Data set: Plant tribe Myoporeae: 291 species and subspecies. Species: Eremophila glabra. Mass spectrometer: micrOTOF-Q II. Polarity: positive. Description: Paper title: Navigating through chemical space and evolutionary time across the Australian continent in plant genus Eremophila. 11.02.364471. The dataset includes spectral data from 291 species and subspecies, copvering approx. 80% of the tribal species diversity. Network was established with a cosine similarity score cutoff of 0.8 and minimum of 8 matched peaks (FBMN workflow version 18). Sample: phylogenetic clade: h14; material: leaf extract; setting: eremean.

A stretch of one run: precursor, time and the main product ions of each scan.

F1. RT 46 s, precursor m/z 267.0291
98.976; 100
116.988; 5
124.990; 26
131.004; 8
143.006; 8
149.016; 8
155.010; 8
157.004; 6
158.997; 14
159.027; 6
161.011; 18
179.029; 8
221.031; 25
239.046; 9

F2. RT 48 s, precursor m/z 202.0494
80.001; 12
89.008; 12
93.010; 12
98.013; 14
98.975; 100
102.017; 14
107.019; 12
111.021; 18
112.991; 23
119.016; 16
120.024; 17
128.018; 8
128.985; 11
158.995; 13

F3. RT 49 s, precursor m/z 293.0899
111.019; 7
120.027; 10
125.017; 5
129.030; 11
141.031; 7
147.028; 12
150.038; 6
156.036; 23
162.037; 14
171.041; 22
184.049; 9
193.055; 17
202.061; 100
221.031; 6

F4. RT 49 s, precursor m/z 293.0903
111.019; 6
120.025; 8
129.031; 9
141.033; 11
147.030; 8
150.038; 5
156.037; 18
162.034; 10
165.043; 5
171.043; 20
184.050; 7
193.053; 19
202.060; 100
221.034; 5

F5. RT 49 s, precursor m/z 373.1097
85.027; 15
127.042; 10
156.035; 13
162.037; 9
192.048; 91
194.070; 51
201.054; 100
202.058; 41
210.057; 21
221.033; 12
239.044; 9
281.053; 29
282.078; 53
283.083; 23

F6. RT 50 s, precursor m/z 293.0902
98.977; 5
111.021; 8
120.026; 9
134.021; 6
141.031; 8
147.031; 6
156.035; 17
162.034; 9
165.041; 7
171.041; 18
184.049; 7
193.054; 24
202.060; 100
221.033; 6

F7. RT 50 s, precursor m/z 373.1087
85.031; 11
156.034; 15
171.039; 10
185.069; 9
192.047; 90
192.118; 13
194.072; 44
201.052; 100
202.060; 54
221.036; 19
281.053; 21
282.087; 24
283.091; 27
284.073; 16

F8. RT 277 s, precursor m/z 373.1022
77.039; 3
85.027; 3
95.011; 4
105.034; 100
106.035; 8
113.026; 2
123.044; 11
141.020; 12
159.018; 2
163.145; 3
179.072; 26
180.079; 6
197.079; 5
198.147; 3

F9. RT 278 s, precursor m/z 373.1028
77.038; 2
85.031; 4
105.033; 100
106.038; 8
113.023; 3
123.053; 3
131.040; 3
141.019; 12
159.040; 4
179.071; 34
180.073; 5
197.082; 7
217.084; 2

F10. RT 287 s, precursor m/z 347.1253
69.069; 100
71.013; 22
73.028; 11
85.029; 33
97.029; 12
97.069; 28
99.009; 9
101.027; 12
113.024; 47
115.078; 10
131.038; 8
141.019; 13
141.056; 8
171.102; 28

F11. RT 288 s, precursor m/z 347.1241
69.070; 100
71.012; 17
73.028; 38
73.068; 10
85.029; 39
97.027; 8
97.064; 38
101.026; 17
103.038; 15
113.024; 37
131.040; 10
141.019; 24
159.027; 12
171.102; 38

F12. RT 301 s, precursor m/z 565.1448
379.085; 53
397.088; 27
409.092; 71
410.097; 31
427.101; 100
445.106; 29
457.120; 30
469.110; 32
481.128; 34
499.122; 30
511.116; 58
529.137; 78
530.134; 31
547.149; 48

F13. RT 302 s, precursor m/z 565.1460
379.086; 52
391.074; 36
397.083; 23
409.094; 73
427.098; 100
445.107; 28
469.110; 22
481.114; 25
493.109; 39
499.127; 32
511.123; 62
512.122; 25
529.131; 54
547.146; 58

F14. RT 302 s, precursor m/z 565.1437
325.069; 27
379.080; 46
409.092; 86
427.102; 100
428.104; 39
445.113; 47
457.109; 32
469.109; 25
481.114; 40
499.124; 35
511.125; 69
529.137; 83
530.134; 25
547.142; 44

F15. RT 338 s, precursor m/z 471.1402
71.049; 39
85.028; 41
86.032; 5
97.028; 5
127.037; 7
129.055; 32
147.048; 11
163.040; 100
164.043; 22
181.054; 11
207.137; 7
230.060; 5
309.097; 6
325.093; 21

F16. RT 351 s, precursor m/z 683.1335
159.022; 5
331.082; 100
331.188; 6
332.080; 17
507.116; 7
507.196; 5

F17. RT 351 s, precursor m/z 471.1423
71.049; 29
85.028; 44
87.042; 2
129.055; 23
130.061; 2
145.026; 3
147.064; 10
163.039; 100
164.044; 10
165.052; 3
181.051; 2
307.071; 3
325.097; 12
326.099; 4

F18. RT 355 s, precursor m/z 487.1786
145.031; 5
149.074; 2
163.035; 4
177.055; 100
178.053; 11
195.061; 2
196.064; 2
235.203; 3
321.088; 8
339.106; 11
340.101; 2

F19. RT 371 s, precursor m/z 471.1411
71.048; 9
85.028; 26
89.041; 3
129.056; 7
147.074; 4
163.038; 100
164.042; 14
165.053; 3
307.074; 3
325.094; 4

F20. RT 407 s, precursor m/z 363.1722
175.075; 6
213.088; 8
227.103; 19
241.129; 9
255.178; 11
267.129; 7
271.091; 11
283.165; 14
284.160; 6
309.150; 9
327.160; 100
328.161; 19
329.172; 14
345.175; 36

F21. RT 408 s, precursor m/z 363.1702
71.047; 9
213.085; 9
227.107; 20
239.109; 18
255.160; 8
271.100; 18
272.100; 10
281.148; 8
283.181; 14
327.159; 100
328.159; 23
329.172; 14
345.171; 27
346.170; 13

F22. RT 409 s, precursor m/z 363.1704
175.072; 9
199.075; 7
199.111; 9
205.093; 10
227.106; 18
239.108; 11
241.136; 10
255.178; 8
283.163; 22
327.158; 100
328.160; 25
345.164; 44
346.171; 11
347.173; 7

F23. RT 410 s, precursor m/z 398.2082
127.102; 6
188.017; 5
213.086; 5
215.065; 6
227.105; 12
232.967; 5
283.180; 7
285.099; 5
327.158; 100
328.162; 24
329.166; 6
345.170; 38
346.165; 16
346.233; 6

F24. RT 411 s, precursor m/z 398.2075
199.126; 5
227.119; 8
243.122; 5
255.173; 6
257.117; 7
271.106; 6
283.162; 8
283.193; 9
309.140; 6
327.159; 100
328.163; 26
345.171; 29
346.163; 8
363.169; 6

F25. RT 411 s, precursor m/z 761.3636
327.158; 87
328.165; 39
328.211; 12
345.172; 100
346.184; 14
363.187; 27
363.344; 6
365.186; 5
541.175; 7

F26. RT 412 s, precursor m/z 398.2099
95.083; 5
127.116; 10
199.113; 7
227.098; 6
239.091; 6
255.117; 9
257.111; 6
271.089; 11
283.164; 8
283.196; 10
327.160; 100
328.163; 25
345.168; 41
346.170; 8

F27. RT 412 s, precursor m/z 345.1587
175.077; 12
185.092; 10
199.111; 11
201.057; 11
213.088; 12
219.067; 11
227.109; 14
243.102; 15
257.110; 12
271.093; 20
283.169; 19
311.157; 9
327.159; 100
328.164; 18

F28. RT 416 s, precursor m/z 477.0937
75.048; 6
127.037; 5
137.097; 4
159.078; 6
163.047; 5
185.109; 4
195.175; 7
286.054; 12
301.073; 100
302.073; 24
303.077; 5
317.066; 5
389.117; 5

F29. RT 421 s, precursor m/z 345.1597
171.076; 13
175.073; 16
199.078; 10
199.113; 18
201.054; 11
227.109; 21
241.160; 11
243.107; 13
271.094; 19
283.165; 12
309.158; 12
327.158; 100
328.160; 31
329.152; 12

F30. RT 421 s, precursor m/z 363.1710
127.111; 11
175.075; 13
191.070; 13
225.090; 9
227.105; 12
243.106; 16
281.158; 11
283.168; 13
309.147; 12
327.158; 100
328.161; 22
329.169; 20
345.173; 39
347.179; 10

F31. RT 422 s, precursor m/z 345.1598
175.073; 11
201.056; 11
213.087; 17
227.111; 13
229.122; 9
239.103; 10
267.102; 9
271.093; 15
283.169; 13
309.152; 12
311.160; 12
327.157; 100
328.167; 22
329.164; 8

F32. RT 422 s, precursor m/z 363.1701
159.081; 9
191.067; 12
201.053; 8
213.094; 11
225.090; 11
227.103; 12
243.104; 9
271.095; 8
283.165; 23
327.159; 100
328.161; 22
329.173; 14
345.167; 42
346.172; 9

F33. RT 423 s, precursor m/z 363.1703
127.113; 17
191.064; 8
199.110; 8
217.083; 9
227.104; 16
243.104; 12
271.092; 8
283.167; 24
299.165; 8
327.158; 100
328.165; 29
329.177; 16
345.170; 52
346.169; 13

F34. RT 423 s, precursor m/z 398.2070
173.055; 3
191.030; 4
227.105; 4
243.090; 3
255.166; 4
271.098; 5
283.171; 11
284.174; 4
299.159; 4
327.158; 100
328.163; 16
329.164; 4
345.167; 26
346.189; 4

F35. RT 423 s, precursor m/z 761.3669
127.112; 4
283.168; 6
299.170; 6
327.156; 100
328.154; 20
329.166; 5
330.180; 4
345.170; 85
346.174; 23
346.384; 3
347.178; 4
363.178; 52
364.183; 15
365.193; 6

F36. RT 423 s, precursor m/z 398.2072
71.050; 3
95.086; 3
127.111; 11
201.084; 3
227.107; 6
241.159; 3
283.170; 7
284.168; 3
299.174; 4
309.153; 4
327.158; 100
328.160; 20
345.168; 32
346.177; 7

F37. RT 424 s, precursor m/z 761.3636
127.110; 5
283.171; 4
299.167; 5
327.157; 100
328.161; 25
329.166; 3
329.217; 5
345.170; 73
345.306; 6
346.172; 20
347.178; 4
363.181; 53
364.181; 14
398.228; 3

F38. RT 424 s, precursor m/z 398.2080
127.113; 8
191.068; 4
227.115; 3
267.131; 4
271.093; 4
283.168; 12
299.163; 3
309.182; 4
310.158; 4
327.160; 100
328.161; 18
329.167; 3
345.171; 34
346.166; 7

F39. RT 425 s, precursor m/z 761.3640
127.110; 4
257.119; 3
283.174; 8
299.164; 7
327.159; 100
328.158; 18
329.166; 3
345.168; 86
346.169; 27
347.175; 6
363.179; 54
364.182; 18
365.194; 6
382.214; 5

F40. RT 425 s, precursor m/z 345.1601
175.074; 13
187.073; 8
199.114; 8
203.069; 10
211.116; 10
213.091; 15
227.108; 21
267.099; 9
271.100; 17
283.165; 12
311.164; 31
327.160; 100
328.163; 20
329.173; 9

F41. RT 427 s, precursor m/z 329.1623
71.048; 9
183.074; 12
185.066; 19
187.074; 11
197.103; 9
197.141; 13
211.109; 13
213.089; 10
225.131; 8
255.098; 9
269.141; 8
311.164; 100
312.162; 27
327.158; 19

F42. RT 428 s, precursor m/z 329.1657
109.096; 7
131.087; 7
171.075; 10
185.056; 10
201.053; 8
211.116; 8
213.095; 8
217.108; 8
223.114; 10
227.104; 13
267.125; 8
311.162; 100
312.171; 17
327.163; 9

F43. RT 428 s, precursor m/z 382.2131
127.117; 16
133.110; 4
187.079; 8
203.067; 5
205.081; 5
219.062; 5
227.109; 6
249.164; 5
283.165; 7
311.162; 100
311.247; 8
312.165; 26
329.172; 18
330.166; 6

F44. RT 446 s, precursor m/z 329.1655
69.070; 33
147.081; 40
159.079; 48
173.098; 23
175.073; 54
185.098; 17
187.112; 32
201.125; 100
202.127; 22
203.071; 20
215.141; 20
217.088; 21
229.119; 19
257.189; 24

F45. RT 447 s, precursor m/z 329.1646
69.069; 17
133.066; 17
147.080; 43
159.080; 76
173.095; 40
174.069; 23
175.076; 45
187.112; 46
201.093; 22
201.127; 100
202.132; 17
203.069; 21
215.140; 18
257.187; 26

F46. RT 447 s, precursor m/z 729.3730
329.174; 43
330.180; 7
347.184; 100
348.189; 23
349.190; 3
365.192; 4

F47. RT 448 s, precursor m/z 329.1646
69.070; 18
147.081; 39
159.080; 58
161.096; 16
171.080; 16
173.097; 30
174.070; 23
175.075; 61
187.074; 15
187.109; 51
201.127; 100
202.130; 15
215.143; 28
229.121; 19

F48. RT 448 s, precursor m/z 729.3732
329.173; 33
330.177; 8
347.184; 100
348.187; 17
349.192; 3
365.194; 3

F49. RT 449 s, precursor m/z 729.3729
329.174; 40
330.176; 7
347.184; 100
348.188; 21
349.195; 2
365.196; 2

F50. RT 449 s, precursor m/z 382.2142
191.067; 6
201.087; 4
201.127; 6
215.103; 4
229.122; 12
243.141; 4
257.190; 9
285.186; 14
329.173; 92
330.176; 20
331.180; 3
347.184; 100
348.189; 21
349.181; 4

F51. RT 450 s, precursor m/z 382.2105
191.073; 4
201.096; 5
201.123; 8
215.106; 4
229.118; 9
230.120; 4
257.190; 14
285.184; 22
286.191; 4
329.173; 91
330.180; 20
347.184; 100
348.189; 23
349.186; 4

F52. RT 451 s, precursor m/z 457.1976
85.028; 7
133.101; 100
133.154; 5
134.106; 9
135.079; 5
137.097; 42
163.152; 5
191.145; 49
192.146; 7

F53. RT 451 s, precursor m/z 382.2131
69.069; 3
175.074; 3
201.132; 6
203.069; 4
215.116; 4
229.120; 6
257.189; 13
285.184; 12
286.183; 6
329.172; 88
330.177; 21
347.185; 100
348.188; 28
349.201; 3

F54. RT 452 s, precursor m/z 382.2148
187.110; 7
191.066; 4
201.129; 6
203.066; 3
215.111; 4
229.121; 8
257.188; 9
285.184; 20
286.188; 3
311.154; 5
329.173; 80
330.179; 20
347.184; 100
348.190; 21

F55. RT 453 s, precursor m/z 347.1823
159.080; 11
175.076; 11
187.111; 14
191.070; 11
201.091; 11
201.127; 46
215.107; 10
215.140; 14
229.123; 19
257.190; 28
285.186; 23
329.173; 100
330.178; 20
347.185; 98

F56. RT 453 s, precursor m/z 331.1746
69.070; 27
147.079; 34
159.080; 100
173.095; 38
175.077; 55
176.078; 24
185.094; 22
187.111; 48
201.129; 78
202.130; 35
203.067; 27
215.140; 28
229.122; 31
329.176; 46

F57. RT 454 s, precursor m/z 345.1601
159.081; 11
175.075; 12
187.075; 7
187.110; 15
191.071; 11
201.127; 39
215.107; 11
215.142; 8
229.123; 17
243.138; 7
257.189; 30
285.183; 22
329.174; 100
330.176; 9

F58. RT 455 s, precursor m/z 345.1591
159.080; 13
175.075; 15
187.076; 9
187.110; 17
191.071; 10
201.090; 12
201.128; 48
215.108; 9
215.143; 11
229.123; 22
257.190; 28
285.185; 22
329.175; 100
330.177; 9

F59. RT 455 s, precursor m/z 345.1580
69.070; 11
159.080; 10
175.075; 13
187.075; 9
187.113; 14
191.068; 16
201.127; 40
215.105; 8
215.143; 10
229.123; 15
257.190; 28
285.184; 23
329.174; 100
330.175; 10

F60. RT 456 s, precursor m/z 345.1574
159.080; 17
173.099; 11
175.077; 20
187.074; 18
187.109; 20
191.072; 18
201.090; 14
201.128; 66
215.146; 16
229.122; 27
243.136; 11
257.190; 27
285.182; 34
329.174; 100
